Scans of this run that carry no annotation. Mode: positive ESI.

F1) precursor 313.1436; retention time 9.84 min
149.0226 | 100.0
91.0560 | 93.9
205.0880 | 23.9
59.0622 | 12.7
296.1981 | 7.3
295.2244 | 4.9
209.0159 | 4.1
133.9649 | 3.3
222.1134 | 2.8

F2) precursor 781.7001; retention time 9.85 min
781.6990 | 100.0
59.0636 | 12.2
549.4858 | 1.8
746.6119 | 1.7
598.4868 | 1.4
722.4649 | 1.3
467.4173 | 1.2
577.5166 | 1.1
521.4543 | 1.0
764.6103 | 0.8
722.5228 | 0.7
493.4100 | 0.7
575.5150 | 0.7
746.6411 | 0.7
509.4474 | 0.6
495.4309 | 0.6
779.2321 | 0.6

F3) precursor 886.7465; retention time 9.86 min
886.7456 | 100.0
575.4996 | 75.7
577.5180 | 27.7
869.7158 | 19.5
573.4838 | 5.0
599.5078 | 3.8
601.5142 | 3.6
613.4784 | 2.7
603.5327 | 2.3
851.7170 | 2.2
571.4664 | 2.1
551.5016 | 2.1
589.4780 | 1.8

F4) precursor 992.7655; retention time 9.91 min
992.7579 | 100.0
798.6661 | 54.1
647.4971 | 22.9
797.6584 | 6.4
975.7481 | 5.5
695.5110 | 4.8
217.0188 | 4.0
649.5136 | 2.3
337.2815 | 1.3
797.6139 | 1.1

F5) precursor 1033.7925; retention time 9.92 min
1033.7893 | 100.0
839.6621 | 28.6
195.0372 | 24.0
429.3736 | 17.1
797.6161 | 15.1
899.7419 | 14.4
797.6505 | 14.3
259.0668 | 11.8
978.6931 | 11.7
823.6497 | 10.7
938.5763 | 10.6
797.7006 | 10.5
938.5312 | 7.3
1015.6874 | 6.8
875.6885 | 6.3
824.6829 | 6.1
1016.8460 | 5.1
956.5521 | 4.9

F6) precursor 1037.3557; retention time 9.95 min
1037.3505 | 100.0
237.0870 | 10.7
739.3643 | 4.5
59.0631 | 3.1
1018.8450 | 1.8
195.0370 | 1.6
184.0780 | 0.8

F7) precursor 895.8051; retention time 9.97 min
598.4879 | 100.0
878.7264 | 92.5
600.5038 | 85.7
597.4845 | 50.6
599.4985 | 41.2
574.4888 | 35.6
596.4718 | 21.4
573.4846 | 18.9
602.5184 | 16.6
595.4720 | 11.9
624.4991 | 9.9
860.7128 | 9.8
601.5141 | 7.1
576.5005 | 5.4
337.2733 | 5.2
623.5033 | 5.1
261.2219 | 5.0
650.5199 | 4.5

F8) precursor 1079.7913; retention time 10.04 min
885.6716 | 100.0
253.0886 | 66.8
195.0352 | 14.1
1079.7998 | 11.7
875.6941 | 5.7
876.7123 | 5.5
875.7153 | 4.9
885.7924 | 4.2
59.0625 | 3.1
885.7410 | 3.1
885.7695 | 2.1

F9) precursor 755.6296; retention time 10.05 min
755.6230 | 100.0
59.0626 | 13.6
481.4228 | 5.5
538.4918 | 4.4
510.4556 | 4.2
524.4813 | 3.9
496.4458 | 3.3
468.4056 | 2.7
482.4289 | 2.5
495.4428 | 2.3
753.2031 | 2.3
566.5129 | 2.0
510.4465 | 1.4
510.4785 | 1.4
685.5714 | 0.6

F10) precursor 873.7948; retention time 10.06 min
856.7303 | 100.0
576.4989 | 98.3
575.4927 | 87.7
600.4962 | 65.5
599.4906 | 64.5
577.5070 | 64.3
574.4866 | 53.3
578.5101 | 46.1
598.4849 | 31.2
601.5037 | 29.7
602.5068 | 29.0
573.4802 | 20.7
838.7209 | 12.8
59.0633 | 6.6
597.4868 | 5.4
262.2240 | 5.3
263.2308 | 4.9
261.2206 | 4.5

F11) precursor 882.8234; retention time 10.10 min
864.8114 | 100.0
561.4846 | 97.0
865.7149 | 77.2
623.4974 | 38.5
800.6806 | 37.1
563.4987 | 27.9
585.4843 | 26.1
197.0786 | 23.2
537.4936 | 22.8
625.5113 | 22.0
609.4855 | 20.5
583.4742 | 17.5
587.4983 | 16.9
584.5758 | 15.4
262.2538 | 13.6
597.4816 | 12.1
601.5086 | 11.7
198.0860 | 11.2

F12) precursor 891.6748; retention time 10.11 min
891.6768 | 100.0
604.5350 | 14.2
603.5322 | 6.2
576.5117 | 3.1
575.5033 | 1.9
578.5184 | 1.4
809.5663 | 1.2
195.0374 | 1.1
577.5117 | 0.9
888.8409 | 0.8
592.5096 | 0.8
874.7775 | 0.7
874.7411 | 0.7
591.4797 | 0.6
873.8379 | 0.5

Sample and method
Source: Homo sapiens
Sample: method: positive mode QTOF; clinical group: healthy control; material: fasted plasma
Project: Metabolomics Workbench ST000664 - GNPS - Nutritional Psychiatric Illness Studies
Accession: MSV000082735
